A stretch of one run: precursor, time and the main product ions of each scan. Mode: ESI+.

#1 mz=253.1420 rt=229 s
79.057 (52), 107.082 (61), 112.081 (72), 119.047 (57), 123.045 (59), 125.097 (50), 130.129 (65), 135.117 (70), 145.103 (54), 147.118 (63), 152.114 (50), 171.098 (46), 174.083 (52), 182.130 (65), 193.155 (52), 216.884 (50), 217.116 (63), 217.148 (54), 224.142 (100), 225.149 (54), 235.128 (63), 235.172 (63)

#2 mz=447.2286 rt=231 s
97.068 (64), 101.050 (66), 111.082 (64), 126.104 (64), 139.086 (66), 157.075 (80), 175.139 (74), 189.114 (68), 227.128 (100), 233.087 (80), 245.140 (82), 321.191 (66), 331.190 (68), 341.176 (64), 393.210 (82), 393.271 (68), 429.247 (66), 431.226 (94), 432.237 (96), 438.169 (64), 445.215 (94), 447.223 (64)

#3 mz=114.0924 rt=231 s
76.774 (11), 114.093 (100)

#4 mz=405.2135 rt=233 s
93.069 (19), 99.046 (21), 111.082 (19), 151.118 (19), 173.131 (20), 179.042 (18), 187.133 (22), 213.112 (100), 217.111 (63), 227.130 (28), 231.122 (54), 232.127 (25), 243.121 (18), 245.139 (43), 246.134 (25), 249.108 (18), 338.092 (20), 386.225 (23), 387.198 (45), 389.156 (19), 391.210 (23), 403.216 (20)

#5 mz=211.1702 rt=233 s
83.051 (23), 85.056 (22), 93.073 (25), 99.044 (54), 105.023 (27), 107.048 (25), 124.127 (34), 133.103 (22), 135.117 (93), 136.120 (22), 141.090 (31), 147.118 (22), 149.035 (30), 149.058 (42), 153.129 (40), 155.112 (23), 175.149 (100), 176.167 (25), 193.086 (22), 193.155 (69), 194.162 (22), 200.080 (23)

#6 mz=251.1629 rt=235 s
81.071 (8), 91.058 (12), 93.069 (12), 95.088 (10), 109.101 (7), 133.100 (11), 145.104 (8), 149.062 (8), 149.093 (7), 150.102 (8), 151.116 (7), 156.134 (8), 161.102 (6), 173.125 (6), 177.095 (9), 178.055 (8), 207.150 (6), 221.080 (6), 223.060 (9), 230.098 (9), 233.151 (10), 251.161 (100)

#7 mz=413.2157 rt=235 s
85.067 (17), 97.071 (19), 107.072 (19), 139.043 (18), 155.110 (20), 177.097 (26), 203.086 (17), 205.092 (17), 209.118 (18), 210.119 (21), 211.061 (17), 223.090 (21), 223.134 (19), 237.151 (29), 320.106 (19), 337.188 (17), 348.088 (19), 375.256 (28), 377.227 (22), 393.227 (29), 411.191 (28), 413.214 (100)

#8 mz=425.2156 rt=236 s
97.066 (23), 101.059 (24), 109.101 (22), 123.118 (25), 135.078 (28), 147.082 (22), 199.104 (25), 214.136 (31), 217.083 (26), 245.152 (23), 250.118 (31), 266.133 (25), 291.077 (25), 310.176 (23), 327.207 (24), 328.101 (23), 374.201 (25), 391.205 (26), 409.163 (25), 423.193 (64), 423.235 (34), 425.214 (100)

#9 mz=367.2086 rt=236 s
95.086 (20), 114.057 (20), 115.084 (19), 115.110 (18), 142.130 (16), 165.079 (17), 177.094 (16), 206.085 (17), 209.118 (23), 213.108 (16), 224.141 (20), 231.050 (19), 253.169 (18), 259.075 (16), 263.081 (17), 267.163 (16), 273.144 (18), 290.123 (17), 305.128 (17), 349.233 (17), 350.198 (20), 367.208 (100)

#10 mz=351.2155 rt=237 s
95.034 (24), 97.069 (26), 102.065 (29), 107.082 (23), 110.089 (31), 163.113 (30), 165.128 (27), 167.108 (23), 181.086 (27), 187.103 (27), 227.090 (29), 258.149 (30), 277.074 (25), 277.141 (25), 285.020 (26), 292.155 (31), 325.110 (27), 333.202 (25), 333.258 (27), 335.176 (26), 349.202 (100), 351.212 (69)

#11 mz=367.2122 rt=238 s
99.045 (75), 104.105 (75), 107.084 (68), 125.059 (80), 161.067 (95), 165.092 (65), 169.111 (70), 171.116 (73), 175.114 (65), 179.116 (68), 188.153 (65), 211.139 (65), 238.120 (62), 269.028 (65), 299.133 (68), 315.169 (100), 329.175 (68), 347.182 (62), 349.218 (78), 351.254 (78), 364.081 (95), 365.234 (95)

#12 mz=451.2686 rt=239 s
95.086 (13), 167.071 (14), 181.078 (14), 193.061 (14), 201.082 (13), 227.138 (14), 249.146 (12), 251.162 (30), 267.170 (15), 277.091 (13), 290.741 (13), 301.124 (14), 332.219 (13), 335.182 (24), 339.133 (14), 355.180 (14), 375.184 (12), 415.254 (15), 432.247 (15), 434.076 (16), 449.251 (34), 451.262 (100)

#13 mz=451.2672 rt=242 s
107.082 (12), 109.101 (13), 153.098 (14), 167.100 (16), 171.077 (13), 191.112 (12), 230.155 (14), 261.112 (21), 262.115 (14), 309.163 (20), 335.180 (39), 355.142 (15), 378.187 (25), 381.105 (13), 391.205 (12), 393.193 (12), 393.225 (13), 405.281 (12), 449.216 (21), 449.248 (42), 449.293 (13), 451.266 (100)

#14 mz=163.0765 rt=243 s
78.042 (23), 105.034 (46), 131.051 (19), 163.078 (100)

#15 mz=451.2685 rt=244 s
179.071 (11), 185.126 (11), 195.098 (16), 209.079 (19), 216.084 (12), 227.128 (24), 245.140 (30), 265.104 (12), 267.180 (12), 277.187 (14), 289.160 (14), 309.160 (12), 335.184 (13), 393.227 (13), 414.225 (12), 431.206 (14), 431.269 (19), 433.252 (17), 448.287 (16), 449.216 (17), 449.248 (34), 451.266 (100)

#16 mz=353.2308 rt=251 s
91.058 (18), 99.079 (25), 101.061 (17), 123.047 (15), 155.145 (13), 174.157 (15), 181.092 (14), 181.133 (18), 182.154 (13), 185.120 (19), 228.142 (15), 233.053 (14), 239.131 (13), 245.088 (13), 263.172 (16), 270.160 (15), 291.203 (13), 335.191 (14), 336.198 (15), 346.229 (14), 351.213 (27), 353.232 (100)

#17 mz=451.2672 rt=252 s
79.056 (9), 105.068 (11), 141.116 (10), 149.096 (11), 189.136 (10), 201.122 (8), 207.145 (12), 235.125 (14), 247.137 (8), 248.129 (11), 251.125 (9), 255.094 (8), 291.149 (8), 296.782 (11), 309.167 (9), 336.151 (9), 415.232 (10), 433.242 (11), 435.271 (10), 437.223 (9), 449.253 (34), 451.267 (100)

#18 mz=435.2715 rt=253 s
91.045 (12), 107.087 (13), 111.076 (12), 120.088 (15), 122.058 (12), 131.072 (18), 149.118 (14), 177.052 (15), 211.093 (16), 211.142 (12), 225.069 (12), 243.172 (15), 261.138 (16), 267.164 (13), 291.108 (15), 347.220 (15), 390.238 (14), 415.253 (14), 416.204 (17), 419.285 (14), 433.226 (17), 435.272 (100)

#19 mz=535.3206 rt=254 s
99.085 (23), 121.065 (21), 147.101 (20), 191.067 (21), 191.116 (23), 215.128 (21), 222.106 (23), 233.099 (22), 236.102 (20), 249.155 (25), 253.132 (20), 349.234 (20), 363.143 (20), 370.018 (23), 393.211 (21), 441.217 (23), 488.241 (21), 505.294 (21), 517.213 (21), 533.268 (42), 533.305 (35), 535.318 (100)

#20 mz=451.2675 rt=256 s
125.097 (16), 147.067 (14), 178.107 (17), 189.109 (16), 221.151 (15), 245.100 (17), 245.136 (25), 249.095 (17), 263.139 (15), 264.148 (17), 303.172 (19), 309.173 (22), 333.168 (21), 333.214 (14), 339.151 (14), 353.245 (16), 362.232 (14), 415.233 (23), 433.248 (16), 440.727 (15), 449.248 (100), 451.268 (73)

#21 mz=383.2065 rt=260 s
105.068 (25), 113.064 (26), 114.085 (31), 125.097 (23), 146.103 (23), 155.113 (25), 157.108 (29), 182.087 (31), 193.089 (22), 197.145 (23), 207.142 (36), 231.142 (28), 236.094 (37), 265.130 (26), 265.153 (22), 288.237 (23), 333.302 (31), 364.214 (30), 365.226 (22), 381.179 (22), 381.224 (55), 383.204 (100)

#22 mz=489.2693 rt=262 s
125.095 (45), 151.114 (44), 158.104 (35), 166.087 (29), 181.122 (47), 183.035 (32), 227.129 (100), 235.198 (31), 245.139 (65), 249.111 (38), 251.061 (30), 293.133 (30), 295.186 (30), 301.164 (57), 334.165 (30), 453.248 (63), 454.242 (43), 470.229 (35), 471.254 (79), 472.271 (47), 473.250 (42), 486.242 (35)

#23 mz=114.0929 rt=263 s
96.081 (18), 114.094 (100)

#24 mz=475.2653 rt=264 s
99.103 (36), 123.105 (34), 131.081 (34), 133.104 (34), 150.136 (42), 185.112 (41), 205.126 (34), 245.137 (81), 247.122 (36), 255.103 (43), 287.173 (44), 323.124 (36), 325.164 (36), 335.250 (37), 375.184 (47), 383.208 (36), 390.206 (37), 397.295 (37), 433.209 (37), 441.257 (53), 449.141 (36), 475.268 (100)

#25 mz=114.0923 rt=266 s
97.060 (13), 114.093 (100)

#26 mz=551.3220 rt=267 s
99.083 (39), 119.085 (18), 175.096 (21), 191.065 (27), 203.127 (18), 213.112 (20), 231.130 (19), 257.184 (18), 273.140 (20), 285.110 (19), 294.134 (18), 309.179 (25), 325.162 (26), 333.181 (19), 335.175 (36), 337.207 (20), 433.219 (20), 451.274 (24), 526.990 (21), 549.293 (32), 549.305 (30), 551.323 (100)

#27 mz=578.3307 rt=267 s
157.088 (42), 227.129 (63), 239.109 (42), 246.149 (49), 259.036 (49), 275.151 (42), 292.100 (42), 314.197 (53), 335.172 (54), 341.141 (55), 383.108 (66), 404.259 (45), 415.232 (46), 423.235 (42), 425.225 (58), 463.260 (80), 538.218 (51), 562.340 (43), 563.340 (43), 575.317 (80), 576.368 (57), 578.333 (100)

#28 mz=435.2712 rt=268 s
123.118 (16), 153.115 (19), 155.068 (19), 159.071 (19), 183.090 (15), 199.075 (16), 205.120 (17), 207.101 (16), 209.135 (14), 210.088 (17), 221.086 (15), 244.163 (19), 277.137 (19), 281.076 (14), 281.139 (17), 301.213 (16), 343.171 (16), 398.207 (17), 417.258 (15), 433.219 (39), 433.253 (24), 435.267 (100)

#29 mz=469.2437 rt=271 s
99.075 (14), 123.087 (13), 141.090 (16), 183.071 (16), 189.128 (15), 191.108 (13), 209.130 (19), 225.108 (13), 226.110 (15), 235.153 (14), 279.231 (14), 281.134 (13), 295.196 (13), 319.227 (13), 352.693 (21), 416.326 (14), 426.110 (14), 431.322 (16), 451.277 (20), 467.253 (26), 467.268 (18), 469.242 (100)

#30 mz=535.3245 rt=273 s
153.093 (16), 167.071 (33), 195.134 (22), 214.122 (18), 227.121 (20), 231.129 (38), 267.203 (16), 268.132 (23), 339.126 (18), 341.198 (22), 355.214 (25), 363.231 (18), 373.225 (18), 384.234 (17), 415.234 (32), 498.273 (19), 516.309 (19), 517.278 (23), 533.261 (25), 533.272 (27), 533.305 (100), 535.325 (71)

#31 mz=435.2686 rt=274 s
95.088 (7), 96.056 (9), 97.069 (10), 101.069 (10), 113.093 (8), 125.099 (9), 159.111 (8), 183.110 (14), 227.129 (8), 247.167 (8), 259.171 (7), 273.173 (7), 281.133 (7), 294.179 (8), 295.161 (8), 359.169 (8), 377.130 (7), 420.222 (8), 433.214 (17), 433.264 (20), 433.335 (8), 435.269 (100)

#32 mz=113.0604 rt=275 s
87.555 (2), 106.971 (7), 113.059 (100)

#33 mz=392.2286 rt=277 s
107.085 (2), 113.060 (100), 114.062 (16), 189.117 (2), 375.209 (3), 376.214 (2), 392.230 (19)

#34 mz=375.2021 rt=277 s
107.072 (7), 108.088 (6), 111.099 (8), 113.061 (100), 114.064 (20), 139.081 (7), 151.109 (6), 157.089 (6), 160.093 (6), 178.066 (7), 223.027 (5), 226.125 (7), 246.106 (7), 257.143 (8), 263.188 (5), 271.071 (6), 275.129 (6), 294.020 (7), 319.195 (7), 355.206 (6), 355.244 (8), 357.244 (6)

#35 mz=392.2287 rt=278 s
95.053 (7), 109.105 (13), 113.060 (100), 114.063 (21), 127.112 (7), 165.136 (9), 171.116 (7), 173.117 (9), 227.123 (7), 250.149 (9), 251.092 (10), 260.131 (8), 279.240 (7), 289.164 (7), 319.173 (11), 330.139 (9), 339.203 (8), 347.183 (7), 375.260 (9), 377.327 (9), 390.190 (7), 392.228 (45)

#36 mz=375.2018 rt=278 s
98.067 (17), 113.060 (100), 114.061 (23), 114.102 (18), 119.081 (20), 129.068 (21), 149.062 (18), 155.056 (18), 183.080 (17), 207.988 (17), 211.136 (19), 213.106 (21), 230.077 (17), 235.174 (18), 273.197 (19), 291.191 (19), 299.323 (21), 303.683 (18), 339.247 (18), 367.204 (22), 368.178 (20), 373.215 (20)

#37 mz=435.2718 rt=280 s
158.086 (10), 179.071 (9), 179.103 (8), 181.076 (9), 197.120 (8), 198.083 (7), 198.122 (10), 207.056 (8), 209.116 (8), 210.090 (8), 211.133 (8), 238.121 (8), 259.127 (8), 274.185 (9), 289.166 (8), 335.186 (15), 362.142 (10), 364.922 (8), 395.250 (8), 433.262 (23), 433.454 (8), 435.271 (100)

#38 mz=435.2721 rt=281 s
163.108 (10), 175.128 (11), 181.022 (10), 185.096 (9), 209.159 (10), 213.097 (9), 221.107 (10), 223.072 (11), 227.131 (17), 231.121 (10), 240.113 (9), 247.128 (11), 275.162 (10), 287.203 (11), 317.176 (12), 327.204 (10), 367.093 (10), 377.189 (10), 399.237 (23), 415.262 (18), 433.261 (16), 435.273 (100)

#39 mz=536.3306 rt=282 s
109.099 (38), 177.057 (43), 184.072 (75), 209.107 (41), 213.111 (39), 219.098 (43), 225.159 (38), 277.183 (41), 278.216 (40), 283.214 (38), 309.165 (39), 321.183 (49), 373.289 (47), 419.241 (62), 439.186 (39), 500.319 (57), 518.325 (92), 519.330 (52), 533.282 (49), 534.275 (52), 534.310 (53), 536.327 (100)

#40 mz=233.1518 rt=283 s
99.083 (16), 101.057 (13), 140.119 (16), 157.098 (10), 172.882 (14), 206.158 (14), 209.046 (21), 215.128 (16), 216.113 (10), 217.154 (11), 233.151 (100)

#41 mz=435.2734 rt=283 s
97.103 (15), 127.112 (18), 167.113 (22), 171.103 (19), 194.095 (14), 197.131 (16), 202.122 (18), 207.104 (15), 225.112 (16), 227.147 (16), 233.117 (15), 259.107 (22), 261.115 (18), 265.130 (14), 290.819 (19), 293.177 (15), 356.183 (15), 390.194 (15), 405.715 (17), 433.212 (25), 433.257 (24), 435.271 (100)

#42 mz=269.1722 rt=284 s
97.072 (16), 99.081 (13), 123.120 (9), 135.119 (10), 149.096 (10), 153.096 (12), 159.034 (10), 163.108 (17), 174.107 (12), 207.096 (10), 215.046 (14), 215.087 (10), 223.081 (12), 223.133 (57), 224.131 (21), 235.076 (11), 235.177 (14), 245.032 (10), 253.179 (12), 267.159 (10), 267.336 (12), 269.172 (100)

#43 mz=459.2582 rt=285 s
85.032 (46), 99.046 (86), 102.057 (50), 140.109 (64), 169.088 (54), 179.119 (54), 189.130 (47), 197.117 (47), 201.127 (45), 229.158 (50), 245.140 (46), 249.156 (47), 253.143 (100), 255.119 (64), 255.159 (49), 256.166 (49), 277.147 (88), 311.201 (55), 419.211 (57), 423.238 (66), 441.245 (58), 457.258 (70)

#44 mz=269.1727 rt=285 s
97.066 (12), 101.058 (15), 123.078 (12), 133.102 (14), 141.092 (16), 143.072 (16), 177.171 (20), 184.076 (13), 190.088 (11), 193.128 (11), 195.104 (15), 195.140 (20), 208.146 (12), 223.130 (60), 225.138 (14), 233.032 (14), 235.171 (11), 236.097 (18), 250.093 (23), 253.181 (11), 267.151 (13), 269.173 (100)

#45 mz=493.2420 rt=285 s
124.119 (10), 149.127 (10), 180.099 (12), 188.129 (11), 195.123 (10), 199.085 (11), 209.146 (11), 210.157 (10), 229.120 (11), 229.160 (12), 239.127 (13), 263.165 (11), 268.168 (10), 271.121 (15), 295.121 (15), 323.160 (10), 328.156 (10), 336.239 (10), 482.726 (11), 491.274 (14), 491.299 (19), 493.243 (100)

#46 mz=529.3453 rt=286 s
133.099 (21), 147.121 (24), 153.133 (27), 155.103 (23), 173.131 (23), 187.104 (23), 195.104 (32), 201.130 (23), 211.177 (22), 233.084 (23), 250.109 (26), 277.181 (32), 293.204 (21), 305.202 (25), 354.745 (21), 355.213 (29), 375.239 (24), 419.203 (21), 437.294 (26), 466.187 (37), 475.308 (26), 529.350 (100)

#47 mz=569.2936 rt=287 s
109.051 (10), 143.106 (18), 193.163 (14), 202.145 (10), 237.117 (12), 243.173 (10), 263.169 (10), 340.661 (12), 350.206 (10), 363.207 (13), 369.176 (10), 395.204 (13), 409.215 (19), 411.232 (17), 415.236 (11), 463.259 (12), 464.314 (10), 479.738 (10), 566.224 (10), 567.295 (10), 567.338 (18), 569.292 (100)

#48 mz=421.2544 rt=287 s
123.081 (24), 148.115 (28), 155.111 (24), 160.126 (27), 161.123 (26), 165.088 (28), 169.091 (27), 175.120 (27), 180.110 (27), 207.179 (29), 236.143 (25), 251.121 (25), 299.168 (25), 317.170 (28), 320.089 (44), 323.690 (30), 333.200 (27), 337.222 (27), 397.216 (30), 402.189 (31), 419.238 (46), 421.253 (100)

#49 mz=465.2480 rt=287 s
179.018 (33), 201.158 (33), 206.120 (29), 239.124 (35), 248.135 (30), 256.062 (29), 267.167 (34), 287.028 (33), 292.230 (30), 305.172 (38), 317.146 (37), 367.220 (29), 369.222 (37), 403.244 (37), 439.784 (33), 447.282 (31), 455.240 (33), 463.196 (45), 463.239 (40), 463.276 (93), 463.290 (70), 465.251 (100)

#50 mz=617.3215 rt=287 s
171.105 (30), 200.092 (33), 211.058 (31), 227.127 (91), 245.142 (35), 259.126 (33), 269.046 (29), 283.154 (28), 333.199 (28), 409.221 (30), 411.208 (33), 415.234 (64), 506.979 (28), 563.278 (85), 573.300 (35), 579.813 (34), 581.297 (100), 597.331 (28), 600.318 (34), 601.378 (43), 606.801 (34), 617.318 (46)

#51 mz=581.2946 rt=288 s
179.081 (17), 210.084 (19), 219.105 (22), 242.136 (16), 257.044 (18), 334.178 (20), 379.203 (17), 381.226 (25), 393.189 (16), 397.180 (16), 401.191 (19), 405.226 (20), 463.268 (22), 481.217 (17), 527.769 (19), 534.345 (16), 563.065 (16), 566.302 (20), 567.318 (18), 578.263 (22), 579.347 (45), 581.289 (100)

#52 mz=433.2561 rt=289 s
117.080 (22), 189.100 (31), 191.107 (28), 234.091 (31), 236.810 (24), 245.138 (31), 276.184 (28), 283.124 (26), 283.167 (23), 298.125 (32), 301.107 (23), 318.096 (26), 335.204 (24), 379.137 (27), 379.218 (24), 385.218 (25), 415.235 (32), 416.146 (25), 417.273 (26), 418.261 (26), 431.236 (50), 433.252 (100)

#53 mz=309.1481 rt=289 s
99.043 (18), 107.049 (18), 133.097 (20), 135.117 (20), 137.064 (38), 156.059 (19), 157.111 (22), 181.099 (18), 187.109 (18), 207.098 (22), 211.118 (21), 227.163 (18), 242.045 (22), 249.091 (20), 263.071 (18), 272.216 (22), 275.196 (27), 291.193 (21), 291.256 (22), 301.096 (20), 307.184 (35), 309.144 (100)

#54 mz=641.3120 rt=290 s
83.048 (27), 111.046 (27), 141.058 (26), 168.043 (28), 169.082 (27), 171.100 (48), 201.090 (36), 209.078 (27), 230.101 (27), 316.198 (27), 325.156 (29), 376.176 (32), 381.140 (25), 383.254 (35), 399.198 (42), 451.279 (27), 519.334 (29), 590.365 (25), 631.850 (27), 639.287 (68), 639.330 (66), 641.312 (100)

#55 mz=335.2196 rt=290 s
99.081 (12), 134.073 (14), 167.128 (10), 174.141 (12), 175.112 (12), 209.115 (13), 231.081 (13), 233.144 (10), 235.130 (10), 257.203 (11), 269.149 (10), 270.179 (11), 275.198 (10), 280.225 (13), 289.150 (10), 290.132 (13), 313.128 (10), 314.123 (13), 317.207 (17), 317.709 (10), 333.200 (11), 335.216 (100)

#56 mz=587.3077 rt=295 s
85.029 (22), 99.044 (26), 129.089 (23), 171.104 (37), 175.152 (23), 189.110 (31), 213.103 (31), 222.124 (23), 227.130 (100), 243.122 (25), 252.100 (25), 295.131 (23), 372.243 (23), 375.211 (28), 383.205 (44), 387.235 (29), 399.202 (25), 400.200 (29), 536.331 (27), 569.288 (29), 584.307 (34), 585.309 (45)

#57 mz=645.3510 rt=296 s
153.093 (26), 153.130 (28), 195.102 (39), 227.125 (100), 228.124 (26), 269.127 (25), 278.057 (29), 297.139 (26), 337.103 (28), 348.178 (24), 350.202 (25), 404.220 (25), 413.187 (25), 439.249 (25), 487.263 (25), 519.335 (29), 573.328 (31), 629.360 (36), 630.345 (36), 642.346 (31), 643.314 (24), 645.356 (28)

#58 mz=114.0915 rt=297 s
96.083 (21), 114.092 (100)

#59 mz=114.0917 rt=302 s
97.068 (19), 102.444 (6), 114.092 (100)

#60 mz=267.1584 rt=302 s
99.081 (73), 101.073 (54), 107.091 (76), 133.104 (83), 145.089 (78), 145.995 (66), 179.106 (71), 183.110 (100), 216.169 (90), 221.172 (51), 226.197 (59), 231.175 (54), 233.160 (71), 239.090 (68), 239.201 (54), 245.098 (56), 248.154 (78), 249.058 (78), 249.143 (68), 250.194 (73), 251.209 (54), 261.067 (100)

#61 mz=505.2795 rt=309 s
121.063 (18), 133.099 (15), 155.093 (15), 157.103 (14), 167.107 (18), 181.113 (17), 217.098 (14), 221.116 (13), 221.149 (15), 261.110 (17), 307.188 (14), 315.139 (15), 317.172 (72), 318.181 (22), 328.199 (14), 353.269 (13), 371.145 (14), 411.172 (15), 451.364 (17), 458.688 (17), 503.307 (29), 505.275 (100)

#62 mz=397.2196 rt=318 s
106.073 (27), 108.086 (26), 121.112 (26), 137.094 (25), 157.096 (24), 164.998 (27), 179.109 (24), 184.122 (26), 191.107 (31), 197.120 (45), 211.070 (24), 232.093 (26), 277.161 (24), 288.182 (26), 311.148 (25), 337.726 (26), 358.155 (23), 363.268 (24), 366.185 (25), 382.245 (25), 395.232 (25), 397.220 (100)

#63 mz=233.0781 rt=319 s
118.058 (5), 151.148 (29), 197.164 (17), 205.123 (22), 215.125 (7), 233.077 (100)

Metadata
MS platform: maXis
Run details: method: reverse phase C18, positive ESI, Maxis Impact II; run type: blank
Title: Lululemon clothes study
